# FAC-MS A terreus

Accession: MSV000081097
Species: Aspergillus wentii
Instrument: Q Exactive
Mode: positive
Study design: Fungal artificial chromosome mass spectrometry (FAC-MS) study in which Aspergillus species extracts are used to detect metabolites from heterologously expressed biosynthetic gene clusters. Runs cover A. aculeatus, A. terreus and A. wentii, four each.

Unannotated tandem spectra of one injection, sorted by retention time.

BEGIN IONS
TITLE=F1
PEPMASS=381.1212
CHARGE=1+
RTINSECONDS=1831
341.0922 100
257.1530 31
341.1704 28
291.1256 17
353.1258 14
241.1580 13
335.1149 13
279.0536 12
371.1369 9
309.1365 6
297.0635 5
189.0905 5
81.0702 5
227.1415 5
251.0464 5
84.9600 5
291.7764 5
95.0859 4
END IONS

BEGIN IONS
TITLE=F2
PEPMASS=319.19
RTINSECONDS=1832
241.1580 100
116.0706 91
70.0657 28
203.1426 18
301.1790 17
242.1614 16
175.1115 12
233.1530 10
175.1477 8
259.1688 8
199.1112 8
117.0739 7
261.0792 7
187.1476 6
173.1321 5
159.1164 5
161.0956 4
243.0686 4
END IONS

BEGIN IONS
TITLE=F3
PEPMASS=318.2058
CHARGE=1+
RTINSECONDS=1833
116.0706 100
241.1580 65
70.0657 31
203.1426 21
175.1114 12
301.1790 11
175.1477 9
259.1688 5
199.1114 5
161.0958 5
119.0855 4
185.1322 4
117.0740 4
318.2050 4
174.1355 3
157.1009 3
END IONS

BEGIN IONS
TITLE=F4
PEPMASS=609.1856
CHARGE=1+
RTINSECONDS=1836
277.0963 100
427.1282 26
333.0856 17
209.0439 17
278.1004 15
401.1487 8
289.0964 7
428.1317 6
355.0689 5
334.0900 5
321.0860 4
253.0964 3
END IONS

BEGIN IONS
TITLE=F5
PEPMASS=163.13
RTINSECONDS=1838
100.0246 100
82.0142 69
105.0337 53
89.0601 25
123.0402 11
57.0706 9
118.0349 7
145.0644 6
83.0860 5
107.0704 4
106.0370 4
END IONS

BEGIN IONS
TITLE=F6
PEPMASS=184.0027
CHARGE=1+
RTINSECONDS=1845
84.9601 100
125.9861 40
102.9704 26
113.9637 14
98.9844 13
143.9965 11
69.0341 8
120.9808 6
119.9604 5
101.9501 5
60.9583 5
105.0336 5
123.0803 4
141.9583 4
127.0153 4
165.0907 4
95.0858 4
121.1011 3
END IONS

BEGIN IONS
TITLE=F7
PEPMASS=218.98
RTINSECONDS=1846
154.9414 100
172.9520 81
136.9309 25
191.0587 13
201.0542 11
188.0772 9
89.0601 9
177.9574 8
190.9621 8
156.0252 6
173.0483 6
195.9678 5
147.0325 5
131.0014 5
182.0773 5
56.9655 4
148.0200 4
119.0857 4
END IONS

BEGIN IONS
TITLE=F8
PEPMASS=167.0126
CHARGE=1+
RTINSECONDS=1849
84.9600 100
102.9704 19
125.9861 12
120.9808 4
END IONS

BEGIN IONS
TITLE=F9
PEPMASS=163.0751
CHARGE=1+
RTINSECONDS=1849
100.0246 100
82.0142 65
105.0336 49
163.0750 28
89.0601 21
123.0402 11
118.0349 7
57.0706 7
84.9601 5
145.0645 4
83.0859 4
107.0704 3
119.0541 3
END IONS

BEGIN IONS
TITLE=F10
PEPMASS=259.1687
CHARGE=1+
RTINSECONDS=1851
241.1580 100
154.9412 45
199.1113 39
172.9519 37
242.1614 17
177.9572 13
136.9308 10
195.9679 10
191.0586 8
219.0535 8
172.9426 7
259.1686 6
195.9583 5
200.1145 5
171.0800 5
173.0957 4
190.9624 4
212.1191 4
END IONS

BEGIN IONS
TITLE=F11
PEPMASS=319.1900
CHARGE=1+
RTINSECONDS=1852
241.1580 100
116.0706 24
243.1737 20
242.1613 16
301.1790 16
199.1113 8
70.0657 7
259.1687 7
203.1426 4
175.1115 4
302.1825 3
283.1683 3
END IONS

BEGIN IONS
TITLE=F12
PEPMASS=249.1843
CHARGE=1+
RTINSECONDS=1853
161.0957 100
184.9693 21
118.0777 19
231.1375 12
150.0673 12
162.0990 10
160.1244 8
193.0856 7
231.1011 6
176.1193 6
133.1010 6
203.1064 5
185.0643 5
202.9796 5
179.9905 5
84.9601 4
176.0591 4
189.0906 4
END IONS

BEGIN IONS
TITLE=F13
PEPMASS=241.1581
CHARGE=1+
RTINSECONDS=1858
241.1581 100
199.1113 40
188.0772 16
182.0773 15
197.0825 6
98.9756 5
200.1145 5
171.0801 4
212.1191 4
173.0719 3
167.0719 3
176.0773 3
173.0958 3
185.0959 3
116.9859 2
213.1272 2
141.9583 2
179.0720 2
END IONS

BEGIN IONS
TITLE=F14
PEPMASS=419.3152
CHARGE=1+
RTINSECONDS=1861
149.0230 100
71.0861 40
85.1016 22
57.0706 16
108.0445 14
351.1099 7
150.0264 6
369.1210 6
340.0617 4
241.1577 4
402.0620 3
END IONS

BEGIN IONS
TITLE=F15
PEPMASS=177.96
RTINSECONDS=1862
149.0230 100
150.0263 13
59.0498 5
103.0392 5
END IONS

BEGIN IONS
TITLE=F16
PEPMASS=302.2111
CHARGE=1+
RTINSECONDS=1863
60.0451 100
302.2105 75
243.1738 47
241.1580 15
244.1772 8
215.1060 8
242.1611 7
221.0115 6
270.0467 6
211.0269 6
285.1844 5
237.9078 5
173.0957 5
267.1740 4
219.8974 4
239.1424 4
283.1681 3
END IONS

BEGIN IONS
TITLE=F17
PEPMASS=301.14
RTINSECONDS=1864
60.0451 100
243.1738 61
241.1580 50
269.0438 46
301.1405 12
283.1685 11
215.1061 10
239.1424 10
218.9103 9
265.1579 9
236.9403 9
283.0592 9
242.1613 8
270.0472 8
237.9078 7
195.9584 7
255.1739 6
199.1114 6
END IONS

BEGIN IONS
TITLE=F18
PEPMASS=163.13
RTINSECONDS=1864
100.0246 100
82.0142 64
105.0337 47
89.0601 21
123.0403 12
57.0706 8
118.0349 8
145.0645 4
83.0860 4
107.0704 4
119.0541 3
END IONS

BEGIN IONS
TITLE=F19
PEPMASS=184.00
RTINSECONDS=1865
84.9602 100
125.9862 40
102.9705 28
98.9845 15
113.9638 14
143.9966 13
69.0341 10
139.1115 7
120.9809 6
95.0859 5
101.9501 5
127.0154 5
119.9605 5
105.0337 5
121.1012 5
141.9585 5
60.9584 4
107.0858 4
END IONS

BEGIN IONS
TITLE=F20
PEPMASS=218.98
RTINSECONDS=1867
154.9413 100
172.9519 82
136.9309 23
201.0542 14
191.0587 13
190.9623 9
156.0251 9
177.9572 9
188.0772 8
182.0771 8
89.0601 7
147.0325 6
195.9677 6
173.0482 5
56.9655 5
147.0200 5
116.9860 4
167.0538 4
END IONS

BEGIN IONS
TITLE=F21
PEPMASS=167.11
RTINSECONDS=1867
84.9600 100
102.9704 27
125.9861 13
120.9807 6
139.1114 3
143.9965 3
END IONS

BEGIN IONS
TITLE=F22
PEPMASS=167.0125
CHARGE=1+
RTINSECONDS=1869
84.9601 100
102.9705 18
125.9862 11
120.9808 3
END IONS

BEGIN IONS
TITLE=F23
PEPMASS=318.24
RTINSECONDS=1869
241.1580 100
301.2154 41
116.0706 18
301.1792 18
271.2049 10
302.2187 8
259.1687 7
199.1113 7
231.1375 5
70.0657 5
283.2046 5
203.1426 4
175.1113 4
END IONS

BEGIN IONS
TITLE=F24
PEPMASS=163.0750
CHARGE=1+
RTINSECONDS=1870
100.0246 100
82.0142 66
105.0337 48
163.0750 29
89.0601 22
123.0403 12
57.0706 8
118.0349 7
84.9601 5
145.0645 4
119.0541 4
83.0860 4
107.0704 4
END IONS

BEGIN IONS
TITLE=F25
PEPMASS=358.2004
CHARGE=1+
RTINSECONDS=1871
91.0546 100
149.0231 71
341.0922 57
317.1355 49
115.0391 48
87.0445 47
86.0969 44
254.2111 37
199.1803 18
278.1422 16
250.1882 13
162.0992 11
318.1386 11
69.0705 11
57.0706 11
196.9520 10
230.8894 9
249.0432 9
END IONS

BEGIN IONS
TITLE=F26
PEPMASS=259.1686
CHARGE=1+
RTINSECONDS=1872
241.1581 100
199.1113 39
154.9413 35
172.9519 30
242.1614 16
177.9572 11
136.9308 10
195.9678 8
219.0536 7
191.0587 7
259.1687 7
172.9426 6
195.9583 5
200.1147 4
173.0958 4
171.0800 4
212.1192 3
END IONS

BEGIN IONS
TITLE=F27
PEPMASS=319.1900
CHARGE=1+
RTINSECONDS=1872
241.1580 100
301.2154 37
301.1792 16
242.1614 16
243.1737 15
302.2189 13
116.0706 12
271.2049 8
199.1113 8
259.1686 7
283.2048 5
70.0657 4
231.1374 3
157.0492 3
302.1827 3
END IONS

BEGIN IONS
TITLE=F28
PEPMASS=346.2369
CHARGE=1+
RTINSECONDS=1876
104.0708 100
86.0604 64
346.2363 54
304.9635 7
243.1738 6
58.0659 3
END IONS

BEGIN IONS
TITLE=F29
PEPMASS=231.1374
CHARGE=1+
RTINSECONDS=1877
185.1320 100
231.1372 33
186.1353 13
213.1268 7
157.0492 6
171.1165 4
133.0492 3
END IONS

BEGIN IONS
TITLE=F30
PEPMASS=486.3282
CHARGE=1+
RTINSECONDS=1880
86.0968 100
157.1332 87
185.1280 58
199.1800 42
253.1904 22
227.1747 21
298.2117 21
189.1227 12
225.1953 7
158.1366 6
254.1938 4
87.1001 4
186.1312 3
END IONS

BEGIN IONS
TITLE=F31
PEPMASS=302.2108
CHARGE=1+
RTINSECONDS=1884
60.0450 100
302.2104 66
243.1736 44
244.1771 7
221.0115 5
211.0272 4
END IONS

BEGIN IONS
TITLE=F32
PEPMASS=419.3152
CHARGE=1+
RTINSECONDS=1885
149.0230 100
71.0861 36
57.0706 18
85.1016 17
108.0445 13
351.1101 12
369.1198 11
150.0263 6
118.0863 5
333.1004 4
195.0284 4
END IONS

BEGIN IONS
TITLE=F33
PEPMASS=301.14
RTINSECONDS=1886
60.0451 100
243.1737 45
269.0437 15
265.1580 9
241.1581 7
283.1685 6
301.1405 5
173.0957 4
223.1111 3
197.0957 3
END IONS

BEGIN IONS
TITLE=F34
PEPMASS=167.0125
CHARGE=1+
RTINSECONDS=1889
84.9601 100
102.9704 31
125.9861 14
120.9808 7
143.9965 3
END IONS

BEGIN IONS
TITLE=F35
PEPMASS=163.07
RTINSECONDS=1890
100.0246 100
82.0142 67
105.0337 52
89.0601 23
134.0679 13
123.0403 11
57.0706 9
118.0349 7
145.0645 6
84.9601 5
83.0860 5
107.0704 4
119.0540 3
133.0645 3
139.9817 3
117.0699 3
END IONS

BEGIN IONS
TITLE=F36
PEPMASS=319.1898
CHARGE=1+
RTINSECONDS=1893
259.1686 100
189.0905 82
241.1580 18
260.1720 16
255.0533 12
249.1115 11
190.0939 9
301.2153 7
116.0706 5
301.1790 5
237.0427 5
231.1374 5
283.1685 4
203.1061 3
242.1615 3
243.1738 3
END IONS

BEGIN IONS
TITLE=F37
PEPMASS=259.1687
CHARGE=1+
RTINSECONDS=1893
154.9413 100
172.9518 89
241.1580 50
189.0905 49
177.9572 28
259.1686 24
195.9678 23
136.9308 23
191.0585 22
219.0535 20
199.1113 19
172.9426 16
195.9583 13
190.9623 10
173.0481 8
242.1614 8
177.9479 6
190.0939 5
END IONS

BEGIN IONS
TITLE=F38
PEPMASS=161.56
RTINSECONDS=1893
133.0646 100
134.0679 10
84.9601 9
119.0855 3
END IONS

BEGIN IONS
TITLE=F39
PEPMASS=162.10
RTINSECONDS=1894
133.0646 100
162.0990 40
105.0336 30
134.0678 24
84.9601 17
89.0601 13
57.0706 5
102.9705 5
56.9655 4
145.0644 4
125.9861 3
91.0546 3
136.0460 3
END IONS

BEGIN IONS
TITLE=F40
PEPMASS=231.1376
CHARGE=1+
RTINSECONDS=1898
185.1322 100
231.1374 36
186.1355 13
213.1270 7
157.0493 5
171.1166 4
143.0854 3
133.0493 3
135.1167 3
END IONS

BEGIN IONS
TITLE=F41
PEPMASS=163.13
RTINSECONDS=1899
100.0246 100
82.0142 67
105.0337 42
89.0601 20
134.0679 12
123.0403 11
57.0706 8
118.0349 7
145.0645 4
119.0541 3
107.0704 3
83.0859 3
133.0646 3
END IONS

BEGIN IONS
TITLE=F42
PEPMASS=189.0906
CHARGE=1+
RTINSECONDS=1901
149.0230 100
106.9046 34
147.9307 31
189.0904 12
103.9557 7
121.9661 6
125.0959 5
88.9529 5
97.1014 5
143.0852 4
161.0956 3
END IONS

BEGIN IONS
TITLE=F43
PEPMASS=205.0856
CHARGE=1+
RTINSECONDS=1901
149.0231 100
109.1013 16
145.0838 10
57.0706 8
150.0264 7
69.0705 6
67.0548 5
163.9399 4
133.1011 4
87.0445 3
144.0805 3
END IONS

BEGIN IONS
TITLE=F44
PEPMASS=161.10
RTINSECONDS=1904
133.0645 100
134.0678 7
84.9601 5
119.0854 3
END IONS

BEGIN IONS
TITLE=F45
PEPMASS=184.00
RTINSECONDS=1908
84.9601 100
125.9861 38
102.9704 25
98.9844 19
113.9637 13
143.9965 12
69.0341 9
127.0153 7
120.9808 6
101.9501 5
60.9583 5
119.9604 5
105.0336 4
107.0857 4
95.0858 4
121.1010 4
141.9584 4
109.1013 4
END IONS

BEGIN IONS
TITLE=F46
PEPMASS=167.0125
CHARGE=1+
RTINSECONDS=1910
84.9601 100
102.9704 24
125.9861 12
120.9808 5
END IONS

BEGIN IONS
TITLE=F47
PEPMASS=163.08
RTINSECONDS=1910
100.0246 100
82.0142 66
105.0336 45
134.0679 34
89.0601 20
123.0402 11
57.0706 8
133.0645 8
118.0349 7
145.0645 5
83.0860 4
84.9601 4
107.0703 3
END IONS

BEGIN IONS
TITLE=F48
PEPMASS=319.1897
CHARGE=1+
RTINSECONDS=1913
259.1685 100
189.0905 81
260.1719 15
249.1115 13
190.0938 8
255.0532 7
241.1581 6
195.0284 5
283.1685 5
301.1790 4
203.1062 4
END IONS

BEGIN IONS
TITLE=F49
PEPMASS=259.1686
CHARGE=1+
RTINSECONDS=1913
189.0907 100
154.9414 89
172.9520 75
259.1688 46
241.1582 29
177.9573 25
136.9309 22
195.9679 20
219.0536 19
191.0586 16
172.9426 14
198.0797 14
161.0958 12
199.1114 11
207.0851 10
190.0941 10
195.9584 10
190.9624 8
END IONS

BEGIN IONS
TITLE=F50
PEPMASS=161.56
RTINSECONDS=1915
133.0646 100
134.0679 9
84.9601 4
119.0855 3
END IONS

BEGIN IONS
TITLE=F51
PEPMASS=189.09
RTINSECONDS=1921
149.0230 100
106.9046 35
147.9307 33
189.0905 15
103.9557 7
121.9661 5
143.0852 4
125.0959 3
97.1014 3
161.0957 3
END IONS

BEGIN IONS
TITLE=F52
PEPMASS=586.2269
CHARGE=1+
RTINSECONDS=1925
218.0807 100
209.0440 40
254.1380 28
386.1586 25
219.0648 18
151.0750 17
236.0911 12
219.0843 10
175.0750 6
404.1695 6
68.0500 6
151.0387 4
387.1625 4
207.0649 4
192.1018 3
210.0476 3
123.0804 3
260.0912 3
END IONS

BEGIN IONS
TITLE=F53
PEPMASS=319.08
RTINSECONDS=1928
195.0283 100
259.1685 96
189.0905 79
125.0596 21
260.1718 13
249.1115 12
196.0316 9
255.0533 8
190.0938 7
283.1685 5
237.0430 4
301.1789 4
203.1061 4
241.1581 4
151.0386 4
END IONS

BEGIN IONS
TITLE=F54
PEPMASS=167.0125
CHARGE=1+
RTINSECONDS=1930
84.9601 100
102.9704 21
125.9861 12
120.9808 4
END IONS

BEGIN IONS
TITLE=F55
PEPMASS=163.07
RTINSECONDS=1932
100.0245 100
82.0142 64
105.0336 54
89.0600 24
134.0678 18
123.0402 11
57.0705 10
118.0349 7
145.0644 6
84.9601 5
133.0645 5
83.0859 5
107.0703 4
117.0698 3
135.0801 3
121.0646 3
END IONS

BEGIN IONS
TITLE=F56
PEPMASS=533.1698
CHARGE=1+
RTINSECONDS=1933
345.0854 100
346.0890 17
201.0653 16
439.1282 10
533.1696 9
277.0964 6
333.0849 5
195.0281 3
END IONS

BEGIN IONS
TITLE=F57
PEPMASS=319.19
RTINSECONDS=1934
195.0283 100
259.1685 50
189.0905 42
125.0595 21
196.0316 10
260.1719 8
249.1114 6
283.1684 4
255.0533 4
190.0938 4
151.0386 4
END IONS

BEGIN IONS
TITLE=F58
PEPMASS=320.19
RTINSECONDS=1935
195.0284 100
259.1686 82
189.0905 77
196.0317 37
260.1719 33
125.0596 22
190.0938 19
249.1115 11
283.1685 8
126.0629 6
241.1580 6
215.1061 5
301.1790 5
255.0533 4
151.0386 4
197.0329 4
203.1061 3
250.1145 3
END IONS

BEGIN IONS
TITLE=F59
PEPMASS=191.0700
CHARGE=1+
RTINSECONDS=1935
191.0698 100
128.0191 80
110.0088 57
149.0230 30
108.9043 27
149.9305 25
105.9631 16
150.0264 8
100.0246 8
59.0499 8
149.9525 8
82.0142 6
161.0957 5
151.0348 4
145.1009 4
119.0253 3
56.9655 3
174.0547 3
END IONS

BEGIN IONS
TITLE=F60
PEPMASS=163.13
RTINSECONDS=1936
100.0246 100
82.0142 63
105.0337 43
89.0601 21
123.0402 11
57.0706 8
118.0349 7
134.0679 5
83.0860 4
145.0645 4
107.0704 4
END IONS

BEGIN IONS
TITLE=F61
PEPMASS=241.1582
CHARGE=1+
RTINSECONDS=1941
188.0225 100
197.0278 78
174.0251 26
241.1580 24
183.0304 20
179.0172 18
125.0596 13
198.0901 13
151.0386 12
165.0198 10
160.0277 7
199.1112 7
170.0117 6
144.0069 6
175.0332 5
140.0703 5
188.0769 5
169.0329 4
END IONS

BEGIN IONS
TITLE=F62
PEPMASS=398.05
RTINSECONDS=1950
268.9961 100
375.0371 73
250.9858 66
357.0267 56
243.0169 35
151.0387 30
216.0260 30
225.0067 21
195.0286 14
287.0070 14
91.0546 14
292.9970 13
313.0378 11
339.0172 11
81.0703 10
261.0280 10
376.0411 10
358.0298 10
END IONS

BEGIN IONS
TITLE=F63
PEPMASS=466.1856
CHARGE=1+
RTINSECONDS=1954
209.0439 100
181.0490 80
163.0385 24
313.0693 22
183.0648 13
210.0472 8
193.0490 7
182.0524 5
285.0747 4
151.0387 3
END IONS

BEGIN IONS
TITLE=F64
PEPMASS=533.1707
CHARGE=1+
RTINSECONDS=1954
345.0856 100
201.0655 88
346.0890 16
439.1279 12
533.1692 10
277.0965 8
202.0689 6
209.0440 6
333.0854 6
183.0551 5
195.0286 4
151.0387 3
440.1312 3
END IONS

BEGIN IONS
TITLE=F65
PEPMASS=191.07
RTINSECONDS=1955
191.0699 100
128.0191 57
110.0088 39
108.9044 23
149.0231 21
149.9305 21
105.9632 12
149.9525 7
150.0264 7
59.0499 7
100.0246 5
82.0143 4
145.1009 3
151.0348 3
174.0547 3
173.0959 2
105.9540 2
146.0296 2
END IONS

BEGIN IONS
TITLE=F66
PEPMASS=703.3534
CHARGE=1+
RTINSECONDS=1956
313.1536 100
343.1636 74
361.1741 40
341.1481 36
86.0968 33
280.1170 31
371.1592 25
279.1698 19
353.1489 17
198.1124 16
235.1435 15
389.1696 14
247.1071 14
263.1388 13
237.1229 13
265.1175 12
214.0858 10
180.1015 10
END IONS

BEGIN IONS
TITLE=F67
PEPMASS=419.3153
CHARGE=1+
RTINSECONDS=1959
149.0230 100
71.0861 38
85.1016 19
57.0706 19
108.0445 13
151.0386 7
150.0263 6
195.0285 5
268.9964 5
250.9858 3
118.0863 3
END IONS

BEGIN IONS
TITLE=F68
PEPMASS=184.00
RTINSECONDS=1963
84.9600 100
125.9860 41
102.9704 28
98.9843 18
143.9964 13
113.9636 12
69.0340 10
95.0857 9
120.9807 7
119.9603 6
127.0152 6
60.9583 5
109.1012 5
101.9500 5
137.9706 5
137.0957 5
81.0703 4
121.1010 4
END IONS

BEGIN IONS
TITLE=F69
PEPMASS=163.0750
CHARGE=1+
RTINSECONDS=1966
100.0246 100
82.0142 66
105.0336 50
163.0749 31
89.0601 24
123.0402 11
57.0706 9
118.0349 7
145.0645 5
84.9601 5
107.0704 5
83.0859 5
END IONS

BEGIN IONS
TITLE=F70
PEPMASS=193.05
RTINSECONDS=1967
128.0190 100
110.0087 65
129.0382 23
193.0491 20
129.0195 17
130.0165 14
138.0433 13
107.9599 12
111.0092 12
100.0245 10
112.0062 9
120.0330 9
82.0142 8
151.9493 6
59.0498 5
105.0034 5
151.0348 5
119.0490 5
END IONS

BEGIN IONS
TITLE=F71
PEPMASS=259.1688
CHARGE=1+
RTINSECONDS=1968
154.9412 100
241.1580 98
172.9518 91
199.1112 37
177.9572 31
195.9677 25
136.9308 23
191.0586 23
219.0535 22
172.9425 15
242.1613 14
259.1685 13
195.9582 13
189.0905 12
190.9623 10
173.0482 9
177.9478 7
200.1146 5
END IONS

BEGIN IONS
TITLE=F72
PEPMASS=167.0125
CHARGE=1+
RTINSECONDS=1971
84.9600 100
102.9704 29
125.9860 13
120.9807 6
143.9964 3
END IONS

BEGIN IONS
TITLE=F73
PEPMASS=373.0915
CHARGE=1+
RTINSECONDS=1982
209.0439 100
193.0491 32
257.0689 17
239.0585 9
210.0474 8
333.1158 6
129.0545 6
101.0598 5
351.1277 4
111.0442 4
132.0651 4
194.0526 3
73.0474 3
END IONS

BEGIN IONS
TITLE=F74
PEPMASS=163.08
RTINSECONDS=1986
100.0246 100
82.0142 66
105.0337 51
89.0601 23
123.0402 12
121.0648 9
57.0706 9
118.0349 7
145.0645 5
84.9601 5
107.0704 5
83.0859 4
119.0541 3
106.0370 3
128.0304 3
END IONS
